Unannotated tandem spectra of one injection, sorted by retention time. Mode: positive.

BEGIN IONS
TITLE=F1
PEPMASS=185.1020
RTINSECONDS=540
79.0592 4
84.9657 4
86.0143 3
91.0554 56
92.0561 4
103.0586 13
105.0678 12
115.0542 9
115.0606 5
127.0514 8
127.0577 26
128.0620 86
129.0699 43
131.0593 5
141.0710 100
142.0764 80
142.0857 54
143.0862 21
155.0880 52
156.0939 21
157.1060 11
158.1048 4
169.1016 4
170.1065 4
END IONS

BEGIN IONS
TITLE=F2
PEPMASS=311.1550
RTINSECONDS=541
77.0062 16
77.0500 18
93.0655 16
94.0546 37
94.0615 82
95.0644 12
107.0693 80
109.0528 12
115.9573 10
116.0517 25
121.1059 14
135.0777 38
151.1179 10
152.1168 11
163.1201 24
181.0994 11
188.1551 18
189.1513 10
193.1026 32
193.1082 62
194.1107 100
201.1541 16
205.1599 18
205.1697 13
208.1045 12
209.1286 14
211.1349 27
214.1017 11
223.1078 21
223.1302 18
228.0532 21
255.2010 14
270.1945 14
271.1051 12
283.1566 35
283.1700 16
END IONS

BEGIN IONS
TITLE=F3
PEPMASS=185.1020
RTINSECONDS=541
91.0502 13
91.0560 26
92.0591 8
105.0707 13
115.0503 7
115.0557 10
117.0689 7
127.0555 6
127.0606 4
128.0612 70
129.0676 11
129.0767 5
141.0705 100
142.0480 4
142.0769 62
143.0864 24
144.0929 3
155.0729 5
155.0882 26
156.0954 29
157.0736 4
157.0926 10
157.1114 5
170.0806 3
170.1146 4
185.1016 6
END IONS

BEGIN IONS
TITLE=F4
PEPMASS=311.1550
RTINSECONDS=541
55.0560 22
94.0639 100
99.0507 19
107.0649 80
107.0718 75
119.0843 20
121.1071 36
125.0946 20
125.1019 18
126.0639 21
135.0803 32
135.1280 36
155.0808 21
157.1024 23
157.1103 44
167.9914 18
187.1137 19
189.1246 21
193.1013 49
193.1146 82
194.1078 37
194.1165 31
196.1150 22
196.1227 37
201.1382 18
210.1221 27
210.1331 22
211.1286 73
225.0953 21
225.1240 18
236.1468 18
278.1165 21
282.2422 25
283.0708 22
283.1531 67
301.3253 30
END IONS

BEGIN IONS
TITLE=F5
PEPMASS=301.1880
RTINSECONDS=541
117.0642 6
117.0740 4
128.0616 3
129.0719 5
131.0857 3
133.1108 3
144.0944 3
145.0661 15
147.1199 3
156.0740 4
157.1027 4
173.0983 3
183.1118 3
187.1085 55
187.1178 100
188.1193 6
199.1133 10
213.1170 7
213.1307 6
218.1107 3
245.1331 3
END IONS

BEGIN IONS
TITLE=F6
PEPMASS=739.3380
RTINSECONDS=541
149.0233 3
159.0421 3
284.2135 4
346.2213 3
357.1365 3
397.2673 4
399.1898 3
451.2826 3
452.2255 4
477.2434 3
485.0732 5
488.1218 4
528.0988 3
535.7602 10
536.2609 3
537.1729 4
550.2796 4
572.7957 3
582.3425 3
596.9706 3
621.2730 4
647.3511 3
658.7258 4
679.4492 5
680.3147 5
681.3138 3
687.4467 7
688.8797 3
698.2797 3
698.3944 3
699.1629 4
706.7776 3
712.8468 5
722.4372 6
734.1518 3
739.3452 100
END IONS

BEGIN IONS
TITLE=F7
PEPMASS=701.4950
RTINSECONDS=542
59.0436 5
59.0515 10
101.0577 5
111.0493 5
115.0718 8
117.0898 10
117.0968 12
171.1004 6
175.1354 11
219.1684 9
323.1368 10
357.1487 28
361.1426 11
363.1438 7
367.1559 100
367.1860 5
367.2725 5
368.1459 5
368.1646 5
387.1896 7
396.6744 5
403.1050 9
404.1143 6
405.1457 19
445.8969 5
499.1812 7
549.2808 5
550.3297 7
551.7978 5
591.6614 7
597.2663 12
644.3832 6
655.3200 6
656.3187 7
657.2833 5
657.4799 5
END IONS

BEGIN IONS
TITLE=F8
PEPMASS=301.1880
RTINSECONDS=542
145.0724 4
159.0820 4
187.1136 100
188.1134 10
199.1168 11
213.1332 4
END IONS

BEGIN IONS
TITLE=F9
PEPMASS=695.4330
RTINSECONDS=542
90.0543 1
207.0753 1
210.1201 1
225.1080 1
353.1917 2
353.2382 1
366.1375 2
367.1596 1
428.2546 2
452.0985 1
454.1328 1
484.2974 2
507.2734 1
550.2530 1
591.3622 3
595.3488 1
616.1746 1
648.8994 1
655.3450 2
672.3224 1
679.3839 8
686.2741 1
687.2662 1
692.5844 1
695.4409 100
END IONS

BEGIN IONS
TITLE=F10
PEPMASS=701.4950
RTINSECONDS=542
103.0742 7
115.0711 5
117.0550 7
117.0927 39
144.0570 9
157.1228 8
161.1145 9
175.1306 23
175.1421 5
207.0702 9
226.1152 5
306.8564 6
317.1836 5
328.8690 7
335.0516 5
357.1410 8
357.2029 6
358.2006 10
367.1568 100
376.6587 6
388.2191 7
420.2837 5
433.2329 10
449.1746 7
459.3027 6
465.3166 5
487.3020 6
561.2960 7
565.3198 6
599.2983 5
623.8081 7
655.3515 8
661.3164 31
667.3574 7
683.3313 11
693.2573 7
END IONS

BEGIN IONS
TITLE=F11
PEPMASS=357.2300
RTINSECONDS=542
67.0560 6
81.0698 12
91.0490 7
95.0906 7
109.0736 7
125.0996 8
130.0528 10
135.0845 19
147.0889 11
148.0626 7
149.0910 7
173.1364 8
184.9562 7
191.1116 7
191.1458 36
191.1630 25
192.1612 18
201.1283 16
205.1581 77
205.1674 23
206.1696 11
208.1686 8
215.1466 10
218.1473 10
219.1347 41
219.1427 48
233.1568 100
234.1564 11
246.1549 10
251.1460 8
291.1508 10
295.2452 24
316.1927 7
316.2057 10
317.2164 9
341.0314 7
END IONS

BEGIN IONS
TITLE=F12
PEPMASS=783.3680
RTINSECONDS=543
143.0709 1
207.0679 1
286.1068 2
367.1479 2
374.1476 1
383.1312 1
413.7142 2
439.2241 2
439.2355 5
441.1889 1
444.2256 2
480.1573 1
485.2377 1
490.2868 1
504.9270 1
518.0793 2
598.6314 2
638.4037 1
652.7173 2
676.0292 1
690.3956 1
697.8297 2
701.2106 1
710.0977 1
747.2887 1
749.2897 3
760.1019 1
765.4528 1
783.3721 100
END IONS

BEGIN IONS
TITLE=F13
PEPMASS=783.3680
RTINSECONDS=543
357.9174 1
367.1578 4
367.1694 2
425.3057 1
439.2109 3
439.2333 9
440.2219 2
440.2366 2
452.7570 2
464.1714 4
466.2083 2
471.7376 1
498.1080 2
501.2412 2
526.2892 2
527.3539 2
542.2181 2
543.1871 2
554.3793 2
616.0977 2
626.3365 3
634.4674 1
638.3946 2
640.6432 2
640.9497 2
653.1901 2
666.8445 2
667.4526 1
692.2304 4
703.2969 3
726.7896 1
742.3567 2
766.3895 3
767.3665 2
773.8700 2
783.3724 100
END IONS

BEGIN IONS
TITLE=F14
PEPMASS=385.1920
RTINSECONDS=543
95.0857 6
105.0733 11
123.0521 7
127.0773 7
133.1002 8
135.1264 8
139.1152 9
149.1410 8
155.0752 11
163.1106 9
165.0842 7
165.0951 5
173.0896 8
173.1316 5
177.0616 9
177.1250 5
187.1484 13
191.1102 5
191.1442 88
192.0739 5
192.1392 5
192.1465 8
192.1547 8
200.1185 9
201.1286 26
205.1554 19
205.1691 7
219.1409 100
227.0903 5
233.1552 20
234.1517 8
247.1716 8
251.1667 13
344.2196 16
345.2058 5
345.2487 5
END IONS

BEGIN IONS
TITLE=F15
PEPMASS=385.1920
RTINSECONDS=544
93.0715 8
119.0926 6
124.0589 7
135.1128 10
135.1216 27
143.1110 6
145.1115 5
155.9863 5
163.1604 17
169.1102 5
173.1049 5
179.1088 8
183.0663 17
191.1441 33
191.1509 16
201.1266 5
205.1577 23
219.1402 100
220.1478 6
223.1687 7
233.1546 42
234.1603 16
237.1828 5
241.1076 5
251.1708 7
252.1625 5
265.1747 5
265.1874 5
294.1822 8
297.2066 5
322.2201 7
344.2079 5
344.2648 6
345.1916 7
345.2501 7
368.2448 6
END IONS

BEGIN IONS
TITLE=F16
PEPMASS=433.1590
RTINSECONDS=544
103.0265 4
119.0795 7
145.1014 6
171.1630 4
191.1422 25
217.1243 12
218.1208 5
218.1294 6
219.1371 50
219.1539 20
223.1813 10
233.1594 11
245.1640 7
247.1384 8
249.1742 4
251.1608 18
261.1561 8
265.1467 5
265.1773 14
265.1864 7
273.0164 5
278.1501 6
279.1584 100
279.1746 15
280.1673 9
281.2280 4
283.1917 8
293.1780 42
297.2205 4
300.2410 10
311.1863 9
351.1272 5
357.2372 8
372.3069 5
378.6984 4
415.2747 6
END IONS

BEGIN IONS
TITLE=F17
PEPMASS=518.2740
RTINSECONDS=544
182.1620 7
225.1266 6
243.1347 5
253.1219 6
271.1338 34
271.1452 17
271.1753 11
289.1804 29
299.1255 10
303.1606 28
304.1682 7
317.1749 54
318.1836 27
319.1359 5
331.1425 5
331.1585 15
335.1980 7
345.1716 17
346.1775 5
349.2013 51
359.1845 6
363.1811 31
364.1701 7
377.1966 100
378.2049 19
381.2247 16
381.2393 5
409.2486 5
418.7794 6
441.2472 9
441.2680 10
442.2514 7
456.3378 8
469.2467 6
501.3273 5
518.2811 12
END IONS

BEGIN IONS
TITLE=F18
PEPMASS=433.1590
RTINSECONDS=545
112.1219 9
121.1074 8
133.1011 8
135.1281 10
169.1161 8
191.1447 20
203.1086 10
205.1164 9
211.1115 10
219.1380 100
223.1708 13
233.1576 15
247.1382 12
251.1626 96
251.1773 38
261.1460 11
265.1789 48
277.1501 9
278.1428 20
279.1563 89
279.1693 87
283.2111 9
293.1832 18
297.2142 12
307.2007 9
311.1787 10
320.0316 9
325.1973 11
336.2404 9
351.1240 10
370.2101 10
377.1625 10
393.3198 11
398.2418 12
415.2908 11
416.2450 10
END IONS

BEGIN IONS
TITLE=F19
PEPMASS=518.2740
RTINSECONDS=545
271.1366 22
271.1471 6
271.1669 5
272.1395 5
275.1741 12
289.1730 9
289.1868 9
299.1291 7
299.1523 5
303.1584 38
304.1613 12
317.1818 71
318.1782 10
331.1433 5
331.1597 21
331.1752 7
335.1784 7
345.1750 11
346.1785 9
349.2039 68
350.2059 7
363.1805 35
364.1828 5
364.1931 13
377.1986 100
378.1949 11
378.2066 18
381.2276 50
391.2317 8
441.2410 8
441.2585 5
442.2490 5
470.2963 11
473.2472 5
477.2967 5
478.3037 5
END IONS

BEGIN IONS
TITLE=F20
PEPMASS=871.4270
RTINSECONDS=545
89.0646 1
149.0293 1
171.1412 1
173.1164 1
189.0555 1
277.0896 1
300.2223 1
319.1468 2
366.1213 1
416.1683 1
422.2448 1
521.8774 1
523.2887 1
526.6467 1
528.3575 1
548.3358 1
551.2985 1
554.3433 1
608.7448 1
615.9398 1
668.9199 1
670.8676 1
703.8549 1
705.8897 1
706.3341 1
707.3436 1
724.7210 1
727.6463 1
760.3626 1
791.0724 1
865.0069 1
871.4211 100
END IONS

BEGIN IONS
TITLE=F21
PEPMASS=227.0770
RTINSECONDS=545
89.0439 10
91.0548 48
91.0622 12
93.0723 11
100.9588 12
115.0596 23
127.0546 16
128.0635 100
128.0726 15
129.0708 93
142.0822 27
143.0858 84
143.0968 35
144.0910 15
146.0958 10
153.0686 16
154.0759 14
155.0822 21
156.0903 11
158.0706 13
165.0706 43
166.0725 14
166.0857 26
167.0917 17
169.1022 12
171.0786 28
171.1151 43
171.1237 48
172.0853 11
180.0962 10
181.1040 22
185.1031 26
190.0884 13
194.0771 12
199.1190 16
209.0950 14
END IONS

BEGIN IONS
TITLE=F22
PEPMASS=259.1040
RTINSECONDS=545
69.0728 9
81.0732 9
91.0509 16
91.0570 27
91.0624 16
93.0675 6
94.0717 6
95.0816 6
105.0334 5
105.0429 8
105.0705 15
117.0691 6
128.0661 17
129.0732 89
135.1169 9
136.9317 5
141.0713 19
143.0869 100
143.0975 13
144.0898 11
153.0700 9
155.0845 7
157.1013 73
158.1069 13
166.0800 17
167.0878 8
171.1171 7
182.1056 9
185.1021 16
195.1191 12
199.1052 19
199.1143 8
216.0914 6
217.0889 6
244.1260 7
245.1179 16
END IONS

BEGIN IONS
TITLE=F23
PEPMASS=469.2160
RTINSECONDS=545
150.1079 11
179.1080 11
189.0575 7
205.1060 12
213.1352 7
215.1458 9
225.1317 50
228.1085 13
237.1369 7
243.1034 7
243.1414 46
244.1398 10
244.1495 9
254.1333 7
271.1338 100
275.1642 12
289.1821 58
290.1949 32
295.2713 9
299.1286 27
299.1632 8
303.1558 56
303.1728 25
307.2277 7
317.1723 37
317.1878 25
349.2043 10
371.1602 8
377.2949 12
378.2082 15
387.2264 7
387.2453 7
397.1119 9
441.2915 9
452.2939 9
469.2189 57
END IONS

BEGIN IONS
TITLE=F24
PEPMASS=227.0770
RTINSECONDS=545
91.0530 28
91.0606 29
127.0583 19
128.0615 64
128.0691 31
129.0640 22
129.0720 92
129.0810 16
141.0676 11
141.0745 9
142.0722 15
142.0812 35
143.0856 100
144.0902 9
153.0706 15
155.0896 15
156.0907 8
157.0659 20
157.0758 12
157.0989 18
158.0691 9
158.0785 8
165.0687 26
166.0801 47
167.0832 13
168.0903 10
171.0828 21
171.1130 29
171.1241 28
173.0960 8
179.0875 15
181.0997 11
184.0928 8
194.0757 10
199.1170 10
209.1033 7
END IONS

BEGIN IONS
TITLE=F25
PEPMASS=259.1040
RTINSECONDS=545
91.0550 6
105.0676 5
107.0885 6
109.1107 7
115.0544 9
117.0807 5
128.0603 21
129.0662 26
129.0763 31
129.0842 8
130.0732 12
141.0700 9
142.0831 23
143.0889 91
144.0908 6
155.0816 6
156.1063 6
157.1026 100
158.0777 8
158.1003 5
165.0695 7
167.0900 8
168.0966 5
171.0775 6
171.0846 9
171.1208 14
173.0829 5
181.1048 15
181.1115 5
185.1334 5
191.0956 6
199.1090 23
199.1226 10
201.0511 5
245.1139 10
245.1263 5
END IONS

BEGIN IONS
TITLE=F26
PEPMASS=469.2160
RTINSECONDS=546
109.0971 19
111.0453 23
161.0739 13
161.1013 17
215.1489 23
215.1917 26
225.1266 40
225.1367 21
241.1629 14
241.8076 13
243.1345 79
243.1467 79
245.2015 14
253.1255 44
258.1393 14
261.0207 21
271.1275 100
271.1422 74
271.1758 31
275.1516 14
289.1868 71
299.1304 17
299.1732 14
303.1585 60
303.1721 50
311.1173 20
311.2654 16
317.1765 60
318.1776 42
331.1494 14
348.1689 14
360.1982 32
410.0920 21
424.2582 18
429.2341 35
469.2144 39
END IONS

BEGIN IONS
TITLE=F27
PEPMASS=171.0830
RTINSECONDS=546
115.0455 3
115.0544 8
127.0533 20
127.0615 8
128.0624 100
129.0682 18
141.0717 21
142.0739 5
142.0844 3
143.0852 13
152.0576 5
157.0959 4
END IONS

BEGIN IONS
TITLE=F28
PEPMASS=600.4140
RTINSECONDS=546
83.0893 4
100.1123 6
101.0598 100
102.0620 4
124.0727 3
159.0984 3
207.0665 3
207.0765 3
209.0936 3
217.1449 4
260.1732 3
275.1863 12
293.2016 5
303.1269 4
335.1722 4
340.1947 3
348.2455 5
351.1245 3
371.1342 4
390.2115 3
414.1477 4
439.9214 3
459.0968 3
465.1653 3
471.6796 4
493.7662 4
524.7892 3
544.3080 4
559.2828 11
582.4767 6
583.3322 3
583.3708 5
583.5182 4
591.7009 4
592.8337 3
END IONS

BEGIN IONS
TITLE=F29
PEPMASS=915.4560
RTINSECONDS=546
105.0761 2
149.1333 1
171.1179 2
258.0775 1
295.1848 1
356.2373 3
478.8090 1
491.2201 1
542.1444 2
559.8575 1
563.2476 2
600.5115 1
600.9902 1
603.1879 1
603.2073 2
619.2460 1
632.3909 2
667.8395 2
680.4872 1
705.2553 1
707.4362 1
723.3732 1
739.3533 1
770.0829 1
777.2883 2
795.4685 1
829.4189 1
835.5026 1
880.2004 1
884.5262 2
892.7792 2
895.7280 1
904.3959 2
906.3665 1
906.4084 1
915.4503 100
END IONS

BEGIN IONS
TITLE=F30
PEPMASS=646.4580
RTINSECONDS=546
71.0859 4
83.0860 5
87.0477 11
89.0605 40
90.0676 9
101.0660 7
117.0888 5
133.0870 100
171.1739 12
172.1744 5
177.1105 45
215.2011 19
217.0885 5
221.1395 4
221.1489 15
259.2355 7
265.1663 4
295.2053 6
309.1943 7
358.1374 5
407.0677 8
408.1985 4
409.2554 4
455.1457 5
502.7719 7
536.3067 4
542.3988 6
544.2916 7
565.2262 10
569.3242 7
605.1760 4
607.1285 5
611.3416 7
628.4856 4
629.4451 26
630.4487 6
END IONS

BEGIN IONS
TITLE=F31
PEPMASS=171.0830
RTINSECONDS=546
91.0535 9
91.0589 6
115.0497 4
115.0673 3
127.0540 19
127.9377 3
128.0629 100
129.0649 16
141.0717 39
142.0766 19
143.0887 10
153.0723 4
156.0907 6
END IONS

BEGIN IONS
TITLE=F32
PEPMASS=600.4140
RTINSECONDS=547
100.1107 5
101.0600 100
105.0702 4
123.0803 3
233.2105 4
259.2062 4
277.0945 4
295.1776 5
300.7058 10
303.1674 3
326.2159 3
332.1932 3
335.2265 4
473.2647 4
509.7644 6
520.1156 10
554.2703 4
564.4055 3
582.2751 6
600.4060 22
END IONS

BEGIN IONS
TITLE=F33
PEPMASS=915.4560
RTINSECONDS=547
175.0868 6
234.0357 7
295.2242 4
394.2182 5
445.1942 6
454.2099 5
503.2196 7
519.5712 4
567.3114 6
575.9255 6
581.1171 7
599.2709 4
645.1418 6
658.4230 5
670.9822 4
671.2953 5
685.7637 5
756.3661 6
763.4582 5
774.5063 5
837.3344 10
837.6274 7
841.2839 5
862.1240 6
864.2808 5
875.1890 4
875.3201 12
898.1809 5
915.4681 100
END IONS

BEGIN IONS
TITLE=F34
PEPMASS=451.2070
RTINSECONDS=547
117.0700 40
134.0695 50
149.0288 37
150.1466 35
156.1003 35
170.0502 50
179.9858 60
197.0529 56
222.0935 31
222.1434 57
224.1139 37
235.1000 31
239.1791 38
253.7831 35
265.1154 35
278.1685 32
294.1049 44
297.1883 34
303.2219 48
305.1070 35
307.1561 35
310.9001 42
343.1878 34
359.1472 35
369.1407 100
369.1660 80
369.2882 50
370.1503 52
379.1699 57
388.2865 32
392.3235 66
393.8068 35
411.2252 44
419.2598 38
433.2708 72
434.2716 75
END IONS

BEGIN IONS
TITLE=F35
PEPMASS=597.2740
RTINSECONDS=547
110.0346 9
123.0402 6
131.0671 3
133.0892 4
206.1650 3
207.0695 10
210.0872 100
211.0944 5
227.1201 4
228.1216 3
230.2063 3
287.0864 4
294.2851 4
309.0466 4
309.1336 17
311.1400 14
311.1583 17
311.1727 5
319.1345 4
319.2452 3
323.2252 4
344.1998 3
379.1172 5
395.2254 3
440.2413 3
443.2921 4
450.7353 4
473.2223 3
476.2922 4
480.1919 3
516.1196 3
516.6950 4
527.3125 3
537.2684 5
543.2253 3
589.7500 3
END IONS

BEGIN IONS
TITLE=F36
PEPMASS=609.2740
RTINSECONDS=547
105.0768 42
181.1304 100
229.0526 31
258.1513 26
273.2142 20
303.1666 31
305.1060 55
308.1558 32
309.0461 39
309.1719 22
311.2097 50
339.1190 20
341.1160 29
343.1360 23
363.1579 33
370.2516 32
434.2657 50
440.0871 25
445.1496 22
451.0764 41
456.1554 22
480.2549 33
492.0206 22
549.3000 46
549.3600 45
582.8085 21
589.3246 39
591.3939 32
592.3260 44
592.3564 23
603.1133 27
END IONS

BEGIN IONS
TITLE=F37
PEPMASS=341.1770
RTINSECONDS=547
80.0210 26
81.0700 22
86.0680 22
105.0326 24
105.0677 25
109.1017 37
119.0884 22
123.0829 26
129.0524 27
135.1118 23
147.0499 26
152.1142 22
159.0078 41
159.0966 22
175.0594 27
175.1169 45
203.1138 27
212.1090 27
212.1196 26
217.1267 54
225.1644 45
229.1346 39
229.1915 24
241.1807 28
249.1184 26
255.0887 24
256.1506 25
259.2364 26
265.1520 38
285.1135 89
286.1675 100
295.3050 26
300.2270 23
305.7161 23
312.1384 28
323.1942 26
END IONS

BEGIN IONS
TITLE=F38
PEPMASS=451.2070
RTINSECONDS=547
85.1050 33
97.9579 16
111.1037 44
122.9510 42
135.1285 26
157.1483 26
190.1909 65
210.1547 21
253.1583 20
258.2418 29
265.1572 19
267.0860 22
282.2148 20
284.2018 22
313.1880 20
318.1703 17
325.1446 22
335.2069 22
335.2202 24
366.2854 20
368.0913 22
368.1040 24
369.1476 100
369.1637 27
370.1602 17
406.2909 32
408.2762 29
409.2386 20
411.1674 54
411.2151 42
411.2774 20
411.2908 19
433.2421 21
433.3343 20
433.3819 51
434.3378 19
END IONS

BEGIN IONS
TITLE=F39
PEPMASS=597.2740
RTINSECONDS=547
110.0339 11
111.0798 8
123.0434 10
147.0849 8
149.0211 16
178.1337 9
207.1189 11
210.0904 100
229.0526 7
259.1310 8
265.1009 8
309.1267 23
310.1492 18
311.1435 26
312.1382 9
320.2399 14
327.1606 7
358.1384 8
359.1284 9
373.2633 8
393.3254 7
422.1945 7
439.2204 9
454.1682 9
469.1735 8
475.1001 9
475.1427 12
475.2824 10
488.3411 11
515.3932 11
522.2415 9
523.2142 13
540.0931 9
549.3244 10
579.3771 9
591.4061 9
END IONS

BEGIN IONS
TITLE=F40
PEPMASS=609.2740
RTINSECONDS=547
105.0707 47
125.1012 68
150.0344 39
197.1285 34
207.0771 42
210.0868 71
241.1438 32
272.7054 32
279.1125 40
285.0269 44
285.1142 35
291.0973 35
318.2538 56
355.0845 58
367.1737 35
385.2136 35
409.2802 63
410.2728 77
412.9919 56
435.2448 35
483.3008 100
488.7553 60
501.9646 73
505.3150 40
512.2107 35
513.2709 35
522.3069 52
547.3333 39
550.7841 35
557.3206 55
559.3524 44
569.7585 50
591.3896 52
END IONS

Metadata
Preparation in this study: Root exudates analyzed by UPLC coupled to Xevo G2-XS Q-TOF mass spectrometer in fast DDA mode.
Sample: run type: pooled QC
Study: CoverCrop RootExudates LCMS/MS DDA
MassIVE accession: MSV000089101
